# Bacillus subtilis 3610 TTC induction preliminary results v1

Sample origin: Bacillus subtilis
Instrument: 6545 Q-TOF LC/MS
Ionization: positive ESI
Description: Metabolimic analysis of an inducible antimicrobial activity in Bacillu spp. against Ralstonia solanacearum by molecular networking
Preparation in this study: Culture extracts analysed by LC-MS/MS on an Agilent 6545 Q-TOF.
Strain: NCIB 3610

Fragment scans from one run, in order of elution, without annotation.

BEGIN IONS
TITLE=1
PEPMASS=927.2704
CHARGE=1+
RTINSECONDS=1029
355.0700 608
356.0705 230
371.1015 999
372.1006 452
373.1011 253
429.0877 428
445.1205 608
446.1211 231
924.2719 250
927.2680 281
END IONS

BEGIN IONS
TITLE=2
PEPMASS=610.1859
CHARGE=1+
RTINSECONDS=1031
149.0450 62
221.0847 240
281.0504 171
355.0703 999
355.1072 94
371.0999 126
415.0363 89
489.0572 67
577.1260 71
610.1852 497
END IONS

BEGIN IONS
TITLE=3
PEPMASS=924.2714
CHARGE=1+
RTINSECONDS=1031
223.0642 105
281.0517 112
355.0701 718
371.1016 999
429.0894 453
445.1205 478
503.1072 109
610.1853 115
889.2316 109
924.2708 274
END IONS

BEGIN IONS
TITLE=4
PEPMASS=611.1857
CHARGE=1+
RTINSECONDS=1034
149.0443 164
221.0842 281
222.0847 185
282.0522 184
355.0698 630
355.0849 129
356.0720 946
551.3290 384
607.3918 999
611.1859 264
END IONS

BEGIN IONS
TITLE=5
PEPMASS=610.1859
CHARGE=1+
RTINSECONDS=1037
149.0451 75
221.0853 183
281.0518 106
355.0699 999
355.0862 220
355.1051 98
551.3315 183
577.1285 65
607.3905 326
610.1848 353
END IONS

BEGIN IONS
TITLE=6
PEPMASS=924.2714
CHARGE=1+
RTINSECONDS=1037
281.0511 211
297.0828 112
355.0683 999
355.1033 102
371.1019 995
429.0884 503
445.1222 562
519.1364 158
610.1858 304
924.2694 225
END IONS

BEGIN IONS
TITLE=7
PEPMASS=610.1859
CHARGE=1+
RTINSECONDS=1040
221.0842 194
259.2029 104
281.0541 130
355.0707 999
355.1047 83
371.1024 73
489.0555 78
595.4739 699
595.5064 120
610.1863 271
END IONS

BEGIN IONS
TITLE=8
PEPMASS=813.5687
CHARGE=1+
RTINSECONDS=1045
197.0815 24
495.2665 46
534.2606 32
535.2717 63
551.3312 98
595.4727 23
607.3914 230
663.4544 303
663.4994 33
813.5687 999
END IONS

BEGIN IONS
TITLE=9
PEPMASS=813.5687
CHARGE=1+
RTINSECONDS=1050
123.8713 16
191.1831 18
263.1316 17
317.2512 22
496.3544 14
534.2629 19
535.2777 40
595.4745 204
597.4940 15
813.5702 999
END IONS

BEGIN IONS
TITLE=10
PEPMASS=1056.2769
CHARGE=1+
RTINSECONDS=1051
281.0525 159
297.0838 73
355.0721 125
371.1024 596
429.0901 86
445.1208 388
813.5688 999
813.6221 132
890.7285 116
1056.2798 221
END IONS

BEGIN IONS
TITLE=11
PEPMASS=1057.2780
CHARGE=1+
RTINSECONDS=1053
355.0695 126
371.1013 337
372.1007 173
429.0848 84
445.1189 220
535.2738 76
813.5709 999
890.7111 65
890.7321 71
1057.2812 255
END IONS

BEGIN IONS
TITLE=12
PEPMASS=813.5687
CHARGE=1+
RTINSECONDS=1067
245.1896 15
261.2178 31
534.2683 16
535.2692 50
535.2855 32
593.4498 15
595.4389 14
595.4745 217
643.6176 14
813.5687 999
END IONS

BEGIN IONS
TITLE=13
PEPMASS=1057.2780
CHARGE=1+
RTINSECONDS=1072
281.0510 55
355.0705 120
356.0706 102
371.1003 356
372.1032 179
445.1190 239
446.1232 106
813.5700 999
813.6613 64
1057.2764 262
END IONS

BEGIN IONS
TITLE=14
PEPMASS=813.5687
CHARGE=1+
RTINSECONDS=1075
58.0729 15
67.0544 15
95.0846 23
534.2657 29
535.2693 86
539.4447 19
595.4726 250
596.4778 18
691.6374 16
813.5690 999
END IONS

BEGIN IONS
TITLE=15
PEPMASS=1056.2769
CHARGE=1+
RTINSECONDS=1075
225.0437 73
355.0695 209
371.1022 586
371.1229 127
429.0913 122
445.1202 330
813.5703 999
813.6152 204
814.5629 77
1056.2744 223
END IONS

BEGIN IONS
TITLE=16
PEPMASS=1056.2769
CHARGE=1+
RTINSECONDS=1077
355.0673 218
371.1016 999
371.1210 298
429.0892 365
445.1207 577
595.4742 562
873.7010 257
890.7259 805
890.7575 233
1056.2758 653
END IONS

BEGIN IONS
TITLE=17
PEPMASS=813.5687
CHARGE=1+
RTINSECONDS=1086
164.1523 40
197.0815 53
260.2418 24
261.2232 49
535.2648 100
535.2816 54
557.5430 31
595.3881 32
595.4734 249
813.5697 999
END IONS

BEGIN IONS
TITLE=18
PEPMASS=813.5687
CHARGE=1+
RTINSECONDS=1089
107.0835 135
120.0823 110
192.8048 117
232.8912 146
261.2235 132
487.3790 99
502.1652 69
593.4675 72
595.4769 268
813.5677 999
END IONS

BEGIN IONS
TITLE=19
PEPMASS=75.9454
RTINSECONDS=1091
60.0056 606
63.4426 618
65.3003 999
65.3106 383
70.5983 548
72.2891 466
END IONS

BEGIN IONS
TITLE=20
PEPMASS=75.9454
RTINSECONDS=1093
59.9791 879
61.5636 592
67.9354 707
72.9372 999
74.0490 580
END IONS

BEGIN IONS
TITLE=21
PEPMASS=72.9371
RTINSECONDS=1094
54.7645 999
56.2865 898
59.9842 791
59.9897 893
END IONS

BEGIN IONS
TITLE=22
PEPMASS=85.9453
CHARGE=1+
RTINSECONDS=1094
56.8915 391
73.0319 294
76.9720 662
76.9801 330
82.8656 999
END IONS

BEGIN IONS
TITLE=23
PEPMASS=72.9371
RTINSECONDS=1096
72.9353 999
END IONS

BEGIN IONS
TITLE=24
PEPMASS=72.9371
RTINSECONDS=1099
62.9302 841
72.9384 999
END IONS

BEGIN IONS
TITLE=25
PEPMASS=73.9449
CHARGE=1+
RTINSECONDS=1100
52.5666 106
61.9393 240
63.6452 337
66.8010 261
67.2716 478
68.5532 165
71.9311 999
END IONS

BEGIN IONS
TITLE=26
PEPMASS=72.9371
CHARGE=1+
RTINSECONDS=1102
50.8071 138
51.8441 120
58.4980 161
62.6850 137
64.8370 153
72.9370 999
END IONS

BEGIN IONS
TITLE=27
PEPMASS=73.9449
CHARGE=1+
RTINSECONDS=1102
54.3265 999
54.3395 179
57.5381 106
57.5451 125
60.1435 489
70.3661 283
70.3734 154
71.9304 626
71.9370 291
73.9472 346
END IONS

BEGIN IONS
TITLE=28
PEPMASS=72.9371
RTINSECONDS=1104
56.9338 220
59.2186 153
70.9415 185
72.9369 999
END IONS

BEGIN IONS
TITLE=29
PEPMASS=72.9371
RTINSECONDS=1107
55.9350 239
69.8880 129
70.9418 145
72.9375 999
END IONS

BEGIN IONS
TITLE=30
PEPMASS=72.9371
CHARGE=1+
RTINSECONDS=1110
54.8532 76
59.4652 89
70.9413 71
72.9369 999
END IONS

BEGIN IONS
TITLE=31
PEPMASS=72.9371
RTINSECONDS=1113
55.9346 315
70.9418 247
72.9372 999
END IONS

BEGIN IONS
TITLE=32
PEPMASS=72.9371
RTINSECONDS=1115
54.9487 203
55.9357 308
61.4781 157
72.9374 999
END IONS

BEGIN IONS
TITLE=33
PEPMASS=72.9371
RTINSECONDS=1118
55.9345 928
72.9370 999
END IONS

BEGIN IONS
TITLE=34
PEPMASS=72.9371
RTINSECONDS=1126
55.9351 999
68.9898 563
69.4862 764
72.9373 580
END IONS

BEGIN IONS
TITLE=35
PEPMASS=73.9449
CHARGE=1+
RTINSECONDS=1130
55.6433 609
56.5622 764
69.5194 999
END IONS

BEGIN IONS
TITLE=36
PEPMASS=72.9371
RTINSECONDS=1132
64.2510 670
72.9364 999
END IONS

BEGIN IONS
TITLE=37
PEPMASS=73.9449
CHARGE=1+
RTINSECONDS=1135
50.0522 999
57.8689 428
59.0550 398
59.9538 825
64.5466 672
64.5519 890
67.9092 468
68.8826 749
68.8874 397
70.6782 452
END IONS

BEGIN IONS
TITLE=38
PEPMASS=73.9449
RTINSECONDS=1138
50.8014 139
50.8125 77
53.8393 126
53.8465 104
68.6384 999
68.6470 385
68.6527 183
68.6599 117
END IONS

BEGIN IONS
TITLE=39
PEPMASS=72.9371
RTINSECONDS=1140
70.1411 304
72.9371 999
END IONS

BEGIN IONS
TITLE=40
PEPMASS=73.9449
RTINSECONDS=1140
50.4661 773
56.0639 999
56.0746 450
57.9490 758
65.6357 427
END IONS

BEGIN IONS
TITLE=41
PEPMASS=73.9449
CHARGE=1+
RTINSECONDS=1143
54.0429 999
END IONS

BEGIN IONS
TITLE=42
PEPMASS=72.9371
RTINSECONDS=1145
62.3768 688
70.6962 999
END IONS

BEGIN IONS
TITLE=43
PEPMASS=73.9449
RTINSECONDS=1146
58.8917 472
58.8968 198
60.8074 600
61.2828 166
61.8571 129
62.3830 999
62.3965 163
65.1853 129
67.6348 243
68.1483 287
END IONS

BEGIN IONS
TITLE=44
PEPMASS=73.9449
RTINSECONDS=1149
65.2435 999
65.2749 564
65.5538 669
66.2089 939
66.6706 586
66.6758 336
END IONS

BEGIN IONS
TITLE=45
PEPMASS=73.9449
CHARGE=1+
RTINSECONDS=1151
51.9270 313
54.6447 229
57.8896 281
59.4416 390
59.4495 229
61.1952 999
61.2098 217
63.6119 450
70.6952 461
END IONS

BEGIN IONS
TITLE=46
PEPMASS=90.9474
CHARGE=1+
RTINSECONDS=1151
62.9294 239
62.9724 906
62.9773 742
62.9829 291
62.9886 239
72.9375 999
72.9962 557
73.0031 249
END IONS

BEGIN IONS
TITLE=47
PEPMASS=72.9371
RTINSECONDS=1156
57.6888 999
61.0880 728
69.7546 725
69.9139 657
72.9377 617
END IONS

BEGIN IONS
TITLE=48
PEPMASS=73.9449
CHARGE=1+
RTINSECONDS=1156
50.1334 415
53.4905 841
53.4985 296
56.7393 334
60.9621 738
61.7827 412
64.9194 999
69.0164 312
END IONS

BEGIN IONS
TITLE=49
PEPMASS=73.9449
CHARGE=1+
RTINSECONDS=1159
53.0526 903
53.0607 286
53.9196 665
57.2943 331
62.4498 485
63.4482 312
64.7512 356
71.2660 999
END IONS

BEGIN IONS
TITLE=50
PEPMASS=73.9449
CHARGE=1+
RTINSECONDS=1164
51.9444 538
51.9514 270
57.5878 320
58.1706 268
59.7518 999
63.8664 595
64.0001 835
64.1496 830
68.1649 382
71.7073 396
END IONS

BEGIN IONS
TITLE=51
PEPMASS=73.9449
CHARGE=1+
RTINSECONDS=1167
50.7771 999
50.7819 492
54.3541 509
57.1294 457
END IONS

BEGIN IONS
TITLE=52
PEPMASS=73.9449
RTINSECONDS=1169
54.9875 626
56.2630 502
64.5641 689
65.4956 418
68.5336 999
68.5387 486
END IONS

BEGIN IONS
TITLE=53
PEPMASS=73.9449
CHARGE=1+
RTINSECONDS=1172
50.8862 208
56.1177 154
56.1239 115
56.2132 953
56.2308 196
56.2426 82
59.6969 446
63.8947 999
63.9163 83
68.4561 125
END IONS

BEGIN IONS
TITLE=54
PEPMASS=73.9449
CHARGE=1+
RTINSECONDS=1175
54.3955 999
59.0588 392
69.6085 325
END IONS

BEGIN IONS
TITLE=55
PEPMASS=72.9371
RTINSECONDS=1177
54.2481 165
54.2566 160
54.3389 175
72.9383 999
END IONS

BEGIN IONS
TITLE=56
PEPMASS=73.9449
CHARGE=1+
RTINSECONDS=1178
52.8407 841
53.6755 271
54.5056 520
55.6073 273
57.1265 402
57.1373 999
57.1490 244
58.7246 519
60.6508 292
67.2196 318
END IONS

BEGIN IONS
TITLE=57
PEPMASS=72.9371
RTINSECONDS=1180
50.8205 487
57.8478 999
72.9371 709
END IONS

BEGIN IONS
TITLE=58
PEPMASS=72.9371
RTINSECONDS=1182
55.5493 275
59.1253 341
67.9597 378
72.9373 999
END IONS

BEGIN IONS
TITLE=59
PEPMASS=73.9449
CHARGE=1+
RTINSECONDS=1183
52.6023 914
52.6068 388
55.3201 999
55.3325 223
56.3202 519
59.0265 374
59.0328 209
59.8948 336
63.0797 202
63.0929 181
END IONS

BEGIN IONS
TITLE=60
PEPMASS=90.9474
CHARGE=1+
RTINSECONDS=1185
55.9367 489
57.8997 463
65.0401 471
72.9378 478
73.9884 999
73.9954 397
76.0836 263
84.9725 386
90.9470 288
END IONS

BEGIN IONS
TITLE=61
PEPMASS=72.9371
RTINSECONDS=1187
72.9370 999
END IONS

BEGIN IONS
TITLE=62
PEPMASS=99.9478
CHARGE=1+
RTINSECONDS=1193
58.0583 108
68.9707 139
71.9290 999
71.9363 259
END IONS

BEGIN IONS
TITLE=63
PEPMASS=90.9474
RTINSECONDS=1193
55.9356 498
55.9579 50
63.0221 448
71.9296 999
71.9461 126
71.9529 86
77.1017 64
82.9864 77
END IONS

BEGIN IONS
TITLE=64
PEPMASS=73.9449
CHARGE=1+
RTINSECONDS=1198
51.0599 288
51.0669 229
55.8358 292
61.0140 999
61.0222 443
66.4604 240
71.4953 371
71.8916 248
END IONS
